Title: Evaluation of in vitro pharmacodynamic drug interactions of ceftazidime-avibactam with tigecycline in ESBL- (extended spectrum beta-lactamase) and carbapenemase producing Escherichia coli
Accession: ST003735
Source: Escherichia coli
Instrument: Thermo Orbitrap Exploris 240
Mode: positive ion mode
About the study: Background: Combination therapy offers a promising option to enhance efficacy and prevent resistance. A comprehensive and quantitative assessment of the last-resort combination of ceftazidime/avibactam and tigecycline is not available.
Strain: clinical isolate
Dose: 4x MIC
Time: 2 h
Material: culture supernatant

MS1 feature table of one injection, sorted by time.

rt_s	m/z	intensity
56	527.2818	1.1e6
57	261.1229	1.9e6
57	350.1741	1.8e6
57	270.1922	1.8e6
57	225.1232	1.1e6
57	328.1865	1.0e6
57	243.1701	8.9e5
57	302.2070	6.2e5
58	255.1701	4.3e6
58	479.2970	2.4e6
58	259.1649	2.3e6
58	213.1232	1.5e6
58	104.0704	1.3e6
58	321.1806	1.3e6
58	360.1914	1.1e6
58	367.2393	1.0e6
58	201.1232	9.0e5
58	177.1384	6.0e5
59	191.1541	3.7e6
59	376.1862	3.5e6
59	485.2600	1.9e6
59	584.3281	1.8e6
59	340.1864	1.4e6
59	371.2285	1.4e6
59	360.1584	9.7e5
59	178.0683	9.2e5
59	151.1228	9.1e5
59	785.5561	8.7e5
59	183.1490	8.3e5
59	243.1490	8.1e5
59	464.2921	7.1e5
59	686.4522	7.1e5
59	408.2124	6.1e5
60	360.2125	2.9e6
60	782.5372	2.7e6
60	318.2020	2.5e6
60	471.2445	2.5e6
60	199.1803	2.4e6
60	343.2356	7.4e5
60	385.1966	7.0e5
60	570.3488	6.9e5
60	406.1970	6.6e5
60	369.2129	6.2e5
60	165.1384	6.1e5
60	242.1498	5.8e5
61	366.2359	6.8e6
61	669.4534	6.5e6
61	289.1543	4.8e6
61	586.3803	4.5e6
61	382.2099	3.6e6
61	683.4691	3.0e6
61	181.0970	2.8e6
61	330.2384	2.8e6
61	461.2730	2.4e6
61	364.2203	2.1e6
61	414.2789	1.8e6
61	709.4824	1.8e6
61	247.1109	1.5e6
61	707.4667	1.4e6
61	316.1288	1.4e6
61	412.2227	1.3e6
61	505.3015	1.3e6
61	185.1647	1.3e6
61	477.2467	1.3e6
61	172.0966	1.1e6
61	295.1108	1.1e6
61	780.5213	1.1e6
61	360.1944	1.1e6
61	620.3642	1.1e6
61	337.2230	1.0e6
61	449.2732	9.9e5
61	333.2213	9.6e5
61	588.3420	8.9e5
61	378.2133	8.8e5
61	345.2511	8.6e5
61	173.1282	7.8e5
61	183.1126	7.3e5
61	770.5380	7.1e5
61	675.4639	6.0e5
61	201.1596	6.0e5
61	585.4327	5.9e5
61	207.1489	5.9e5
62	588.4322	6.6e6
62	199.1075	4.5e6
62	510.3280	3.8e6
62	657.4537	3.8e6
62	659.4695	3.6e6
62	655.4378	3.3e6
62	489.2737	2.2e6
62	572.4011	2.0e6
62	693.4511	1.4e6
62	754.5058	1.4e6
62	532.3099	1.3e6
62	380.1941	1.2e6
62	766.5060	1.1e6
62	492.2895	9.7e5
62	246.1826	9.5e5
62	586.4165	9.1e5
62	445.3017	8.8e5
62	622.4163	8.7e5
